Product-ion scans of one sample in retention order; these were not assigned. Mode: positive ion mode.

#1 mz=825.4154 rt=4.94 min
{"mass": [83.0496, 89.0602, 101.0600, 109.0650, 111.0443, 113.0599, 127.0754, 129.0546, 133.0859, 137.0596, 155.0701, 156.0735, 173.0807, 174.0840, 199.0962, 217.1068, 218.1101, 261.1329, 389.1799, 433.2064],
 "h": [7, 10, 3, 2, 17, 3, 5, 5, 4, 5, 100, 9, 34, 3, 4, 27, 3, 7, 6, 5]}

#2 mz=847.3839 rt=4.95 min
{"mass": [116.1435, 200.2371, 201.2404, 847.3921],
 "h": [2, 100, 4, 69]}

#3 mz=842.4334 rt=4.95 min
{"mass": [83.0497, 89.0602, 101.0600, 109.0650, 111.0443, 127.0754, 129.0547, 133.0859, 137.0596, 155.0701, 156.0735, 173.0807, 174.0840, 181.0857, 199.0963, 217.1068, 218.1102, 261.1329, 389.1799, 433.2063, 605.2806, 649.3066, 693.3319, 825.4101, 826.4140],
 "h": [6, 10, 3, 2, 16, 4, 4, 4, 5, 100, 8, 36, 3, 2, 5, 28, 3, 8, 6, 5, 2, 2, 2, 5, 3]}

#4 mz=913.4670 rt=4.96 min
{"mass": [83.0497, 89.0602, 101.0600, 109.0650, 111.0443, 113.0598, 127.0754, 129.0546, 133.0859, 137.0596, 155.0701, 156.0735, 173.0808, 174.0841, 181.0857, 199.0963, 217.1068, 218.1102, 261.1329, 389.1800, 433.2066],
 "h": [8, 15, 3, 3, 18, 2, 5, 5, 7, 6, 100, 8, 34, 3, 3, 5, 25, 3, 8, 5, 5]}

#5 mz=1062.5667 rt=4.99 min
{"mass": [81.0704, 83.0496, 87.0445, 89.0238, 89.0602, 101.0600, 109.0650, 111.0443, 113.0598, 127.0754, 129.0547, 133.0859, 137.0596, 155.0701, 156.0735, 173.0807, 174.0840, 181.0857, 199.0962, 217.1068, 218.1102, 261.1329, 305.1592, 389.1801, 433.2062, 477.2320],
 "h": [2, 7, 3, 2, 19, 3, 4, 18, 2, 5, 5, 9, 8, 100, 8, 34, 3, 5, 6, 22, 2, 10, 2, 4, 5, 2]}

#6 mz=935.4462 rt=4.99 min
{"mass": [155.0702, 156.0756, 173.0827, 251.0835, 935.4451],
 "h": [3, 1, 1, 1, 100]}

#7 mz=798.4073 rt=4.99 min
{"mass": [83.0497, 89.0602, 101.0601, 111.0443, 113.0599, 127.0755, 129.0547, 133.0859, 137.0598, 155.0702, 156.0736, 173.0808, 174.0842, 199.0964, 217.1069, 218.1103, 259.1073, 261.1331, 389.1805, 433.2061, 476.2092, 605.2807, 649.3073, 693.3312, 781.3846, 782.3880],
 "h": [7, 6, 3, 17, 2, 4, 5, 3, 4, 100, 9, 35, 3, 4, 27, 3, 4, 6, 5, 5, 6, 2, 2, 2, 10, 4]}

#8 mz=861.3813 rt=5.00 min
{"mass": [83.0497, 89.0602, 107.0705, 111.0443, 129.0546, 149.0709, 155.0702, 156.0735, 173.0809, 175.0502, 175.0866, 193.0971, 213.1020, 215.1177, 217.1069, 219.0763, 231.1126, 241.0970, 259.1075, 260.1110, 261.1333, 281.1124, 303.1336, 323.1134, 365.1706, 366.1738, 433.2066, 581.2709],
 "h": [7, 7, 8, 24, 6, 36, 100, 8, 29, 8, 11, 35, 11, 6, 41, 45, 6, 7, 36, 6, 7, 5, 6, 8, 24, 6, 16, 5]}

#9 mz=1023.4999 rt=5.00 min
{"mass": [83.0502, 95.8593, 111.0452, 127.0771, 129.0556, 133.0865, 155.0701, 156.0758, 157.0762, 173.0829, 174.0861, 175.0879, 200.2393, 205.0181, 217.1094, 219.0780, 283.9742, 284.6990, 289.0410, 352.1224, 374.1363, 375.1381, 376.1330, 377.0949, 460.6691, 1023.4976],
 "h": [1, 1, 2, 1, 1, 1, 11, 2, 1, 3, 1, 1, 1, 1, 1, 1, 1, 1, 1, 2, 3, 2, 3, 1, 1, 100]}

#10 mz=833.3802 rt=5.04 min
{"mass": [83.0496, 101.0600, 111.0443, 112.0475, 123.0805, 127.0754, 129.0546, 147.0650, 147.0801, 155.0701, 156.0735, 173.0807, 174.0838, 175.0749, 185.0807, 199.0963, 217.1068, 218.1104, 221.0810, 229.1067, 247.0962, 261.1324, 345.1540, 389.1803, 433.2064, 434.2110, 649.3060, 833.3775],
 "h": [10, 7, 47, 3, 4, 4, 18, 5, 3, 100, 9, 41, 3, 5, 3, 5, 33, 4, 2, 13, 2, 3, 3, 7, 10, 2, 3, 17]}

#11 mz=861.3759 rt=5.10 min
{"mass": [83.0496, 89.0601, 107.0705, 111.0443, 129.0547, 149.0709, 155.0701, 156.0735, 173.0808, 175.0502, 175.0867, 193.0970, 217.1069, 219.0762, 220.0795, 231.1126, 241.0968, 259.1075, 261.1331, 281.1131, 303.1335, 321.1442, 347.1597, 365.1702, 366.1733, 433.2065, 581.2703, 861.3744],
 "h": [6, 5, 6, 24, 5, 35, 100, 8, 26, 4, 9, 30, 30, 44, 5, 8, 9, 29, 6, 5, 9, 5, 6, 26, 5, 10, 5, 5]}

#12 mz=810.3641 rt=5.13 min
{"mass": [89.0609, 101.0601, 103.0766, 107.0719, 111.0444, 123.0917, 149.0709, 150.0756, 155.0702, 156.0751, 167.0833, 173.0806, 175.0522, 175.0884, 193.0969, 215.1210, 217.1068, 219.0763, 233.1284, 255.1340, 259.1075, 261.1364, 281.1179, 297.1350, 323.1143, 365.1710, 513.2344, 793.3496],
 "h": [10, 20, 8, 9, 20, 64, 100, 10, 85, 8, 9, 39, 8, 9, 35, 12, 44, 36, 14, 21, 33, 9, 8, 24, 19, 29, 14, 9]}

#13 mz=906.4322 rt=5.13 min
{"mass": [89.0603, 107.0706, 111.0443, 129.0549, 149.0709, 155.0702, 156.0736, 173.0808, 175.0865, 193.0970, 217.1068, 219.0762, 220.0793, 231.1127, 241.0967, 259.1075, 260.1109, 261.1330, 281.1134, 303.1337, 321.1436, 347.1599, 365.1704, 366.1743, 433.2067, 581.2693, 861.3753, 862.3783],
 "h": [5, 6, 22, 6, 33, 100, 9, 30, 9, 30, 37, 45, 6, 7, 8, 33, 5, 7, 7, 8, 6, 6, 29, 6, 14, 6, 20, 9]}

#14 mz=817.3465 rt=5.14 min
{"mass": [83.0496, 111.0442, 127.0753, 129.0548, 149.0709, 155.0701, 156.0735, 167.0814, 173.0808, 175.0525, 175.0863, 193.0970, 213.1021, 217.1069, 219.0762, 220.0793, 241.0970, 259.1075, 261.1327, 303.1332, 321.1441, 365.1701, 389.1805, 433.2079, 435.1747, 450.1644, 537.2440, 817.3460],
 "h": [6, 18, 4, 4, 27, 100, 8, 4, 28, 5, 11, 31, 4, 23, 50, 5, 7, 19, 10, 9, 9, 14, 9, 4, 4, 8, 4, 6]}

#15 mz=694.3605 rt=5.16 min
{"mass": [83.0497, 83.0861, 89.0601, 101.0601, 111.0443, 112.0480, 113.0597, 127.0753, 129.0546, 137.0597, 155.0701, 156.0736, 173.0807, 174.0840, 199.0963, 217.1068, 218.1102, 261.1325, 389.1808, 401.1807, 402.1827, 433.2064, 434.2102, 605.2824, 649.3060, 650.3087, 694.3511],
 "h": [8, 3, 2, 3, 20, 2, 2, 4, 6, 2, 100, 15, 28, 5, 4, 26, 5, 5, 4, 5, 3, 4, 2, 3, 15, 6, 6]}

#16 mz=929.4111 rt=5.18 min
{"mass": [83.0496, 89.0601, 101.0600, 107.0705, 111.0443, 127.0754, 129.0546, 155.0701, 156.0735, 173.0807, 174.0841, 175.0502, 199.0963, 201.0655, 217.1068, 218.1102, 219.0761, 220.0794, 261.1329, 263.1023, 281.1127, 325.1388, 389.1801, 433.2063, 434.2099, 435.1737, 649.3060, 650.3089],
 "h": [7, 3, 2, 4, 18, 4, 5, 100, 8, 28, 2, 3, 4, 3, 36, 4, 43, 5, 7, 4, 6, 4, 6, 15, 3, 4, 5, 2]}

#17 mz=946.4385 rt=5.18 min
{"mass": [83.0496, 89.0601, 101.0600, 107.0705, 111.0442, 127.0753, 129.0546, 155.0701, 156.0735, 173.0807, 174.0840, 199.0963, 201.0652, 217.1068, 218.1101, 219.0761, 220.0794, 261.1328, 263.1022, 281.1126, 325.1386, 389.1801, 433.2063, 434.2097, 435.1741, 649.3057, 650.3090, 929.4105],
 "h": [6, 3, 2, 4, 18, 4, 5, 100, 8, 30, 3, 4, 3, 37, 4, 44, 5, 8, 4, 6, 4, 5, 16, 4, 4, 6, 2, 3]}

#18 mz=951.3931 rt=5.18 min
{"mass": [120.0821, 149.0725, 151.0355, 155.0701, 173.0826, 217.1099, 219.0778, 777.3602, 907.4298, 908.4127, 951.3931],
 "h": [1, 1, 1, 3, 1, 1, 1, 1, 2, 1, 100]}

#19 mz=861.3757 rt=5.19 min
{"mass": [83.0496, 107.0705, 111.0443, 149.0708, 155.0701, 156.0735, 173.0808, 175.0500, 175.0867, 193.0970, 213.1020, 215.1178, 217.1068, 219.0762, 220.0796, 231.1126, 241.0969, 255.1335, 259.1074, 260.1107, 261.1329, 281.1130, 303.1335, 323.1135, 365.1701, 366.1732, 433.2062, 581.2712],
 "h": [6, 7, 25, 39, 100, 8, 29, 7, 9, 32, 9, 5, 40, 47, 5, 7, 7, 6, 37, 6, 9, 7, 8, 9, 30, 7, 18, 6]}

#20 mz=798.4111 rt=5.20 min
{"mass": [83.0496, 89.0602, 111.0443, 113.0600, 127.0755, 129.0548, 137.0597, 155.0702, 156.0736, 173.0808, 174.0842, 181.0878, 199.0966, 217.1068, 218.1134, 261.1328, 389.1806, 433.2062, 434.2111, 450.1649, 450.6650, 477.2321, 605.2788, 649.3068, 650.3128, 675.3309, 693.3326, 694.3368],
 "h": [6, 5, 16, 4, 5, 4, 6, 100, 10, 29, 3, 3, 5, 27, 3, 12, 6, 17, 5, 6, 4, 5, 3, 9, 3, 2, 15, 6]}

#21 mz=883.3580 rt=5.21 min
{"mass": [83.0496, 89.0598, 111.0443, 113.0596, 127.0756, 129.0548, 149.0711, 155.0701, 173.0808, 193.0975, 199.0967, 217.1069, 219.0762, 237.0863, 261.1327, 263.1030, 281.1124, 325.1393, 389.1801, 433.2053, 435.1754, 561.2531, 605.2803, 649.3076, 709.3131, 717.2839, 735.2905, 883.3570],
 "h": [3, 1, 8, 1, 2, 2, 2, 45, 15, 1, 2, 16, 20, 2, 4, 2, 3, 2, 6, 6, 2, 1, 3, 1, 2, 1, 2, 100]}

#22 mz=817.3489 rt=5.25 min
{"mass": [83.0497, 111.0443, 129.0547, 149.0708, 155.0701, 156.0735, 173.0808, 175.0502, 175.0867, 193.0970, 213.1021, 215.1179, 217.1068, 219.0761, 220.0794, 231.1127, 241.0968, 259.1072, 261.1329, 303.1336, 321.1438, 323.1135, 365.1699, 367.1387, 389.1804, 433.2065, 435.1751, 817.3491],
 "h": [7, 19, 5, 27, 100, 8, 31, 6, 11, 36, 4, 4, 29, 55, 7, 5, 4, 21, 10, 9, 9, 7, 13, 5, 12, 7, 4, 4]}

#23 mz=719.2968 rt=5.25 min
{"mass": [83.0501, 83.0865, 89.0611, 103.0758, 111.0442, 123.0923, 127.0766, 129.0557, 133.0873, 149.0709, 155.0702, 156.0749, 167.0827, 173.0808, 193.0627, 193.0981, 207.1150, 217.1067, 219.0780, 251.0816, 251.1058, 261.1345, 289.1314, 305.1631, 389.1863, 433.2151, 675.3200, 719.2986],
 "h": [1, 1, 3, 4, 6, 1, 1, 1, 2, 5, 21, 1, 1, 8, 1, 1, 3, 7, 2, 1, 2, 1, 1, 1, 1, 1, 3, 100]}

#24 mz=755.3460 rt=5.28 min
{"mass": [83.0502, 89.0610, 103.0766, 111.0443, 127.0765, 129.0557, 133.0869, 149.0709, 155.0701, 156.0756, 173.0805, 174.0858, 193.0998, 199.0969, 217.1067, 219.0795, 259.1111, 261.1370, 389.1855, 433.2061, 434.2172, 649.3172, 755.3451],
 "h": [2, 2, 2, 4, 1, 1, 1, 3, 25, 2, 7, 1, 2, 1, 7, 2, 1, 2, 1, 4, 1, 1, 100]}

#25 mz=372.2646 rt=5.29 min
{"mass": [111.0442, 123.0806, 124.0840, 149.0708, 150.0750, 155.0703, 173.0809, 192.0784, 268.2628, 269.2705, 271.1168, 271.1438, 272.1474, 327.2063, 328.2087],
 "h": [5, 100, 10, 51, 6, 8, 13, 2, 12, 4, 4, 75, 16, 23, 6]}

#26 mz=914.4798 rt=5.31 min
{"mass": [83.0497, 89.0602, 101.0601, 111.0443, 123.0807, 127.0753, 129.0547, 133.0858, 137.0596, 147.0653, 149.0709, 155.0702, 156.0735, 161.0807, 173.0808, 174.0841, 187.0961, 199.0961, 217.1069, 218.1099, 227.1274, 261.1329, 271.1437, 327.2055, 345.1536, 389.1806, 433.2064, 589.2853],
 "h": [7, 13, 5, 26, 6, 5, 13, 7, 5, 3, 4, 100, 8, 3, 52, 3, 8, 4, 30, 3, 6, 9, 4, 3, 3, 8, 8, 7]}

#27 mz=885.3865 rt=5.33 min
{"mass": [83.0496, 89.0601, 101.0600, 107.0705, 111.0443, 127.0754, 129.0546, 149.0710, 155.0701, 156.0735, 173.0808, 174.0842, 199.0963, 217.1068, 218.1101, 219.0762, 220.0797, 237.0867, 261.1331, 263.1023, 281.1129, 325.1393, 345.1537, 389.1800, 390.1835, 433.2065, 435.1743, 605.2807],
 "h": [7, 2, 3, 3, 17, 4, 5, 2, 100, 8, 32, 3, 3, 33, 3, 44, 6, 3, 10, 5, 5, 6, 2, 9, 2, 8, 5, 4]}

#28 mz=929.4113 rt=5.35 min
{"mass": [83.0496, 89.0601, 101.0601, 107.0704, 111.0442, 127.0753, 129.0546, 155.0701, 156.0735, 173.0807, 174.0840, 175.0501, 199.0964, 217.1068, 218.1102, 219.0761, 220.0794, 237.0866, 261.1328, 263.1021, 281.1128, 325.1388, 347.1597, 389.1800, 433.2062, 434.2096, 435.1739, 649.3055],
 "h": [7, 3, 2, 5, 20, 5, 4, 100, 8, 28, 2, 2, 3, 36, 4, 46, 6, 2, 8, 5, 6, 6, 2, 5, 15, 3, 4, 5]}

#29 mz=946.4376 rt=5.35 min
{"mass": [83.0497, 89.0601, 107.0705, 111.0443, 127.0754, 129.0546, 155.0701, 156.0735, 173.0807, 174.0841, 199.0965, 217.1068, 218.1101, 219.0761, 220.0794, 261.1329, 263.1022, 281.1127, 325.1390, 389.1799, 433.2063, 434.2098, 435.1744, 477.2324, 484.1825, 649.3055, 650.3100, 929.4112],
 "h": [6, 4, 5, 20, 4, 4, 100, 9, 29, 2, 3, 38, 4, 49, 6, 9, 4, 7, 6, 5, 16, 4, 5, 2, 3, 6, 2, 3]}

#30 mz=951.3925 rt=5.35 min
{"mass": [111.0454, 149.0722, 155.0704, 156.0754, 217.1098, 219.0763, 473.2047, 486.1881, 907.4035, 908.4230, 951.3930],
 "h": [1, 1, 2, 1, 1, 1, 1, 1, 2, 1, 100]}

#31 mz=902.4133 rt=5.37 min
{"mass": [83.0496, 89.0601, 107.0704, 111.0442, 127.0754, 129.0547, 155.0701, 156.0735, 173.0808, 174.0841, 199.0961, 217.1068, 218.1103, 219.0762, 220.0794, 237.0865, 261.1329, 263.1024, 270.3151, 281.1128, 325.1391, 389.1801, 433.2064, 434.2094, 435.1744, 605.2795, 885.3847, 886.3882],
 "h": [6, 3, 3, 19, 5, 5, 100, 9, 34, 3, 4, 37, 4, 49, 6, 5, 11, 4, 3, 7, 6, 12, 14, 3, 6, 7, 6, 3]}

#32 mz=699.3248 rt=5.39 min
{"mass": [83.0498, 89.0601, 103.0768, 111.0443, 123.0930, 127.0764, 128.0720, 129.0547, 149.0710, 155.0702, 156.0738, 173.0808, 174.0864, 192.0791, 193.0976, 199.0984, 208.1017, 217.1068, 218.1128, 219.0762, 255.1359, 259.1122, 261.1374, 316.1541, 365.1774, 389.1842, 433.2070, 699.3188],
 "h": [6, 7, 5, 20, 1, 3, 3, 6, 10, 71, 9, 26, 4, 3, 5, 2, 5, 22, 2, 9, 2, 4, 5, 1, 3, 3, 7, 100]}

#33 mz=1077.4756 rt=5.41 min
{"mass": [83.0497, 107.0705, 111.0443, 127.0754, 129.0547, 149.0709, 155.0701, 156.0735, 173.0808, 175.0502, 175.0867, 193.0970, 199.0964, 213.1019, 215.1177, 217.1068, 219.0762, 220.0796, 231.1125, 241.0968, 259.1074, 260.1108, 261.1331, 303.1335, 323.1134, 365.1702, 389.1809, 433.2061],
 "h": [6, 5, 23, 4, 6, 31, 100, 8, 28, 7, 8, 25, 4, 10, 5, 33, 35, 4, 6, 7, 32, 5, 6, 6, 7, 17, 4, 10]}

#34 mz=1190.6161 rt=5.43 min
{"mass": [83.0496, 89.0601, 101.0600, 109.0650, 111.0443, 113.0599, 127.0754, 129.0547, 133.0859, 137.0596, 155.0701, 156.0735, 173.0807, 174.0840, 181.0856, 199.0963, 217.1068, 218.1104, 261.1330, 389.1802, 433.2064],
 "h": [7, 11, 3, 3, 16, 2, 5, 5, 5, 7, 100, 8, 32, 2, 4, 6, 23, 2, 8, 5, 5]}

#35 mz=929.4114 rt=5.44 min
{"mass": [83.0497, 89.0602, 107.0704, 111.0443, 127.0753, 129.0547, 155.0701, 156.0735, 173.0808, 174.0841, 175.0504, 199.0963, 217.1068, 218.1103, 219.0762, 220.0795, 261.1328, 263.1024, 281.1128, 325.1389, 347.1601, 389.1800, 433.2065, 434.2097, 435.1743, 477.2313, 649.3059, 650.3115],
 "h": [6, 3, 5, 20, 4, 4, 100, 8, 28, 3, 3, 3, 39, 4, 48, 5, 9, 4, 8, 6, 2, 6, 18, 5, 6, 3, 7, 3]}

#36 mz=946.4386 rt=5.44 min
{"mass": [83.0496, 89.0602, 101.0601, 107.0705, 111.0443, 127.0755, 129.0548, 155.0702, 156.0735, 173.0808, 174.0867, 199.0966, 217.1069, 218.1099, 219.0762, 220.0793, 261.1329, 263.1028, 281.1131, 325.1390, 389.1802, 433.2066, 434.2106, 435.1742, 477.2306, 649.3058, 650.3081, 929.4129],
 "h": [5, 4, 3, 5, 18, 4, 4, 100, 8, 30, 3, 3, 41, 4, 48, 6, 11, 5, 9, 7, 6, 21, 5, 6, 3, 10, 3, 4]}

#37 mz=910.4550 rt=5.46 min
{"mass": [83.0497, 101.0601, 111.0443, 127.0755, 129.0547, 137.0595, 155.0702, 156.0736, 173.0808, 174.0842, 199.0965, 217.1069, 218.1102, 261.1331, 389.1801, 433.2068, 865.4055, 866.4092, 910.4528],
 "h": [7, 2, 18, 4, 4, 2, 100, 11, 23, 2, 3, 24, 3, 4, 5, 6, 10, 3, 2]}

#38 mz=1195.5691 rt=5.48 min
{"mass": [83.0498, 111.0447, 149.0717, 155.0699, 156.0746, 173.0821, 175.0868, 193.0984, 200.2381, 217.1082, 219.0776, 231.1134, 259.1096, 261.1354, 362.3300, 695.5869, 869.9426, 900.5719, 903.6734, 940.8288, 1132.5177, 1195.5703],
 "h": [2, 7, 7, 24, 7, 5, 2, 6, 2, 8, 2, 2, 6, 2, 1, 1, 2, 2, 2, 2, 2, 100]}

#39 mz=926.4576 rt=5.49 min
{"mass": [83.0497, 111.0443, 127.0753, 129.0547, 137.0596, 155.0701, 156.0735, 173.0807, 174.0841, 199.0963, 217.1068, 218.1103, 261.1330, 389.1800, 433.2064, 865.4054, 866.4089, 909.4313, 910.4352],
 "h": [6, 15, 4, 4, 2, 100, 9, 24, 2, 3, 22, 3, 4, 4, 5, 3, 2, 5, 3]}

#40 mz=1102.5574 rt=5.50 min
{"mass": [83.0496, 89.0602, 101.0601, 109.0651, 111.0443, 113.0599, 127.0754, 129.0547, 133.0859, 137.0596, 155.0701, 156.0735, 173.0807, 174.0842, 181.0856, 199.0962, 217.1068, 218.1102, 261.1331, 389.1799, 433.2066],
 "h": [7, 8, 3, 3, 16, 2, 5, 5, 4, 5, 100, 8, 29, 3, 3, 5, 22, 2, 5, 5, 5]}

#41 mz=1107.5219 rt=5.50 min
{"mass": [83.0500, 93.9598, 111.0449, 135.9220, 155.0705, 156.0756, 173.0828, 200.2371, 217.1098, 220.1777, 242.2839, 243.2902, 245.1885, 327.0866, 517.5532, 626.6485, 887.8351, 1107.5179],
 "h": [1, 1, 1, 1, 9, 1, 3, 10, 2, 1, 13, 1, 1, 1, 1, 1, 1, 100]}

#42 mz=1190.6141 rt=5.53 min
{"mass": [83.0497, 89.0601, 111.0443, 113.0598, 123.0806, 127.0755, 129.0547, 137.0596, 149.0709, 155.0702, 156.0735, 173.0808, 199.0964, 217.1069, 261.1330, 271.1437, 327.2063, 389.1801, 433.2066, 821.3769, 865.4048, 866.4070],
 "h": [7, 3, 15, 2, 19, 4, 4, 3, 8, 100, 5, 26, 3, 23, 5, 9, 4, 5, 6, 2, 13, 2]}

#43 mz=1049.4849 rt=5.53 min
{"mass": [83.0497, 101.0601, 111.0443, 112.0489, 123.0805, 127.0754, 129.0547, 147.0653, 147.0803, 149.0963, 155.0702, 156.0735, 173.0808, 174.0842, 175.0752, 185.0803, 199.0966, 217.1069, 218.1106, 229.1067, 247.0959, 261.1325, 345.1550, 389.1806, 433.2068, 1049.4778],
 "h": [10, 5, 41, 2, 3, 5, 14, 3, 3, 2, 100, 8, 35, 3, 4, 2, 4, 25, 3, 9, 2, 2, 2, 5, 6, 2]}

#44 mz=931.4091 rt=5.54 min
{"mass": [83.0500, 89.0607, 111.0443, 112.0486, 129.0558, 155.0702, 156.0733, 173.0812, 174.0857, 175.1499, 181.1912, 199.0971, 217.1073, 218.1132, 219.0768, 219.1160, 220.0808, 261.1360, 270.2487, 270.3190, 433.2109, 447.1187, 452.1847, 501.7616, 512.0785, 931.4138],
 "h": [1, 1, 4, 1, 2, 17, 4, 7, 1, 1, 1, 1, 5, 1, 4, 1, 1, 1, 1, 1, 1, 1, 1, 1, 1, 100]}

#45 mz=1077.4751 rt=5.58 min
{"mass": [83.0496, 89.0602, 107.0705, 111.0443, 127.0754, 129.0547, 149.0709, 155.0701, 156.0735, 173.0808, 175.0503, 175.0867, 193.0970, 213.1020, 215.1180, 217.1069, 219.0762, 220.0797, 231.1125, 241.0968, 259.1074, 260.1107, 261.1332, 303.1334, 323.1130, 347.1598, 365.1701, 433.2064],
 "h": [6, 4, 5, 22, 4, 6, 29, 100, 8, 25, 5, 8, 25, 6, 4, 30, 34, 4, 8, 8, 32, 4, 6, 8, 4, 4, 18, 8]}

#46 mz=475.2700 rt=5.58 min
{"mass": [106.0654, 108.0684, 123.0809, 123.0917, 124.0952, 149.0709, 155.0701, 271.1437, 475.2694],
 "h": [4, 6, 15, 100, 8, 14, 3, 8, 3]}

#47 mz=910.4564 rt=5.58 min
{"mass": [83.0496, 101.0600, 111.0443, 127.0754, 129.0547, 155.0701, 156.0736, 173.0807, 174.0865, 199.0963, 217.1068, 218.1099, 261.1330, 389.1798, 433.2065, 865.4051, 866.4055, 910.4517],
 "h": [7, 3, 17, 4, 4, 100, 12, 23, 3, 4, 23, 3, 4, 5, 8, 11, 4, 3]}

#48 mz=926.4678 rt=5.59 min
{"mass": [83.0497, 83.0862, 101.0600, 111.0443, 127.0754, 129.0548, 137.0596, 155.0702, 156.0735, 173.0808, 199.0964, 217.1069, 218.1104, 261.1331, 345.1547, 389.1805, 401.1804, 433.2059, 434.2101, 477.2334, 617.2789, 649.3038, 865.4091, 909.4300],
 "h": [6, 3, 2, 18, 4, 6, 3, 100, 7, 29, 5, 28, 3, 6, 2, 7, 4, 11, 2, 2, 3, 3, 3, 4]}

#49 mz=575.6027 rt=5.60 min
{"mass": [111.0443, 155.0701, 156.0755, 173.0807, 217.1067, 270.3152, 271.3185],
 "h": [4, 11, 2, 4, 3, 100, 18]}

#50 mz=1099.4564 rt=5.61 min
{"mass": [83.0502, 111.0444, 127.0762, 129.0556, 155.0701, 173.0807, 175.0524, 199.0988, 217.1069, 219.0764, 237.0902, 261.1369, 281.1164, 389.1826, 433.2072, 605.2915, 1099.4559],
 "h": [4, 12, 3, 3, 73, 22, 2, 2, 19, 28, 1, 5, 2, 6, 7, 2, 100]}

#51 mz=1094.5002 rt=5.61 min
{"mass": [83.0496, 107.0705, 111.0443, 129.0547, 149.0708, 155.0701, 156.0736, 173.0808, 175.0501, 175.0868, 193.0970, 213.1021, 215.1178, 217.1068, 219.0762, 231.1125, 241.0970, 259.1074, 260.1107, 261.1330, 281.1129, 303.1332, 321.1436, 323.1133, 347.1606, 365.1704, 433.2065, 1077.4746],
 "h": [5, 5, 24, 5, 31, 100, 8, 26, 4, 7, 25, 7, 4, 31, 35, 8, 8, 34, 5, 5, 4, 8, 4, 5, 4, 15, 9, 4]}

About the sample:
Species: Homo sapiens
MS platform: Q Exactive
Study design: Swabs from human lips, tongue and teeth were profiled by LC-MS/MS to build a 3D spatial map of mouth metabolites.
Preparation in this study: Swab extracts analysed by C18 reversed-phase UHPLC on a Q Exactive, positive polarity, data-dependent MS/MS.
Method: C18 RP-UHPLC, Q Exactive, positive mode
Material: mouth swab
Study: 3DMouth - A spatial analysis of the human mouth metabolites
